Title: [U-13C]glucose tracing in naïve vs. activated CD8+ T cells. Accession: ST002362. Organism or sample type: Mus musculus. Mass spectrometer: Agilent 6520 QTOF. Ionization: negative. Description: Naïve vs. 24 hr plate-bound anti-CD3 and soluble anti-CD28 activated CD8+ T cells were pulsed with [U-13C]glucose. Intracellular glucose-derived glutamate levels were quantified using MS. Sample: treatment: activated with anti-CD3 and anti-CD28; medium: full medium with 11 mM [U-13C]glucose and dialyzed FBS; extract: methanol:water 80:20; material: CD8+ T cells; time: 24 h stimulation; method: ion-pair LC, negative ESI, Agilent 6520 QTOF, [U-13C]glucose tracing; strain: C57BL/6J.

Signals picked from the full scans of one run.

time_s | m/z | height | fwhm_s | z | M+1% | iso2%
79 | 433.147 | 5.9e3 | 2 | 1 | 25 | -
84 | 248.971 | 6.3e3 | 7 | - | - | -
87 | 149.995 | 1.6e4 | 10 | 1 | 10 | -
88 | 388.162 | 3.3e4 | 2 | 1 | 27 | 5
92 | 149.995 | 1.4e4 | 3 | 1 | 9 | -
93 | 134.866 | 7.9e3 | 3 | - | - | -
93 | 132.867 | 7.9e3 | 2 | - | - | -
98 | 182.990 | 6.6e3 | 2 | - | - | -
98 | 296.987 | 1.5e4 | 3 | 1 | 8 | -
98 | 121.029 | 5.5e3 | 1 | 1 | 12 | -
99 | 129.056 | 2.2e5 | 1 | 1 | 6 | 1
100 | 179.072 | 9.1e3 | 1 | 1 | 12 | -
100 | 241.014 | 6.2e3 | 1 | - | - | -
100 | 291.010 | 5.0e3 | 2 | - | - | -
100 | 115.039 | 6.8e3 | 2 | 1 | 9 | -
100 | 226.994 | 7.8e3 | 2 | - | - | -
104 | 137.024 | 1.5e4 | 1 | - | - | -
104 | 176.999 | 1.1e4 | 2 | - | - | -
104 | 144.994 | 8.1e3 | 1 | - | - | -
104 | 151.026 | 5.2e3 | 1 | - | - | -
104 | 209.006 | 5.1e3 | 5 | - | - | -
104 | 225.017 | 9.6e3 | 2 | 1 | 10 | -
105 | 185.083 | 6.0e3 | 2 | 1 | 15 | -
108 | 209.044 | 5.2e3 | 3 | - | - | -
109 | 112.986 | 4.2e5 | 19 | 1 | 2 | 1
109 | 68.995 | 1.0e5 | 19 | 1 | 1 | -
110 | 165.020 | 1.5e4 | 3 | 1 | 11 | -
110 | 192.051 | 6.2e4 | 1 | - | - | -
110 | 333.096 | 4.8e4 | 1 | 1 | 19 | 8
110 | 289.105 | 2.4e4 | 1 | 1 | 17 | -
111 | 149.995 | 1.6e5 | 2 | 1 | 6 | 1
111 | 106.004 | 6.4e3 | 2 | - | - | -
111 | 103.039 | 5.3e3 | 1 | - | - | -
111 | 315.013 | 1.9e4 | 1 | - | - | -
111 | 100.933 | 8.3e3 | 7 | - | - | -
111 | 423.016 | 6.8e3 | 1 | 1 | 16 | 65
111 | 441.013 | 6.4e3 | 2 | - | - | -
111 | 419.010 | 6.3e3 | 1 | - | - | -
111 | 333.007 | 6.3e3 | 2 | - | - | -
111 | 389.012 | 6.0e3 | 2 | - | - | -
111 | 343.003 | 5.5e3 | 2 | - | - | -
111 | 283.001 | 5.5e3 | 1 | - | - | -
111 | 421.013 | 5.5e3 | 2 | - | - | -
111 | 407.010 | 5.3e3 | 2 | - | - | -
111 | 439.013 | 5.3e3 | 2 | - | - | -
111 | 361.011 | 5.0e3 | 1 | - | - | -
111 | 193.063 | 2.9e4 | 1 | - | - | -
111 | 242.989 | 9.4e3 | 1 | - | - | -
111 | 359.005 | 9.1e3 | 1 | - | - | -
111 | 190.053 | 9.0e3 | 1 | - | - | -
111 | 341.008 | 8.3e3 | 2 | - | - | -
111 | 317.008 | 6.9e3 | 1 | - | - | -
111 | 391.009 | 6.9e3 | 2 | - | - | -
111 | 323.003 | 6.8e3 | 1 | - | - | -
111 | 275.001 | 6.8e3 | 2 | - | - | -
111 | 401.010 | 6.5e3 | 2 | - | - | -
111 | 304.999 | 6.4e3 | 2 | - | - | -
111 | 387.008 | 6.3e3 | 2 | - | - | -
111 | 337.003 | 6.3e3 | 2 | - | - | -
111 | 377.006 | 6.3e3 | 2 | - | - | -
111 | 373.009 | 6.1e3 | 2 | - | - | -
111 | 251.001 | 6.0e3 | 2 | - | - | -
111 | 399.013 | 6.0e3 | 2 | - | - | -
111 | 383.011 | 5.9e3 | 1 | - | - | -
111 | 409.010 | 5.9e3 | 2 | - | - | -
111 | 355.005 | 5.7e3 | 2 | - | - | -
111 | 301.006 | 5.7e3 | 1 | - | - | -
111 | 303.002 | 5.7e3 | 2 | - | - | -
111 | 299.013 | 5.5e3 | 2 | - | - | -
111 | 262.998 | 5.5e3 | 1 | - | - | -
111 | 451.013 | 5.5e3 | 2 | - | - | -
111 | 433.015 | 5.5e3 | 2 | - | - | -
111 | 545.022 | 5.5e3 | 1 | 1 | 20 | 70
111 | 449.015 | 5.4e3 | 2 | - | - | -
111 | 417.011 | 5.4e3 | 2 | - | - | -
111 | 495.024 | 5.4e3 | 2 | 1 | 21 | 79
111 | 385.008 | 5.4e3 | 2 | - | - | -
111 | 395.010 | 5.3e3 | 1 | - | - | -
111 | 405.013 | 5.3e3 | 2 | - | - | -
111 | 353.006 | 5.2e3 | 1 | - | - | -
111 | 513.020 | 5.1e3 | 2 | - | - | -
111 | 595.018 | 5.1e3 | 1 | - | - | -
111 | 437.014 | 5.1e3 | 2 | - | - | -
111 | 465.019 | 5.0e3 | 2 | - | - | -
111 | 115.004 | 3.6e4 | 1 | 1 | 15 | -
111 | 489.287 | 2.9e4 | 1 | 1 | 30 | -
111 | 309.003 | 1.1e4 | 2 | 1 | 11 | -
111 | 454.119 | 9.0e3 | 1 | - | - | -
111 | 291.008 | 8.3e3 | 1 | - | - | -
111 | 267.010 | 6.7e3 | 1 | - | - | -
111 | 319.004 | 6.3e3 | 1 | - | - | -
111 | 381.011 | 6.2e3 | 2 | - | - | -
111 | 335.003 | 6.1e3 | 2 | - | - | -
111 | 228.998 | 6.0e3 | 2 | - | - | -
111 | 285.003 | 5.7e3 | 1 | - | - | -
111 | 329.004 | 5.6e3 | 2 | - | - | -
111 | 331.010 | 5.5e3 | 1 | - | - | -
111 | 92.034 | 5.1e3 | 1 | - | - | -
111 | 71.013 | 5.0e3 | 1 | - | - | -
111 | 513.026 | 5.0e3 | 1 | - | - | -
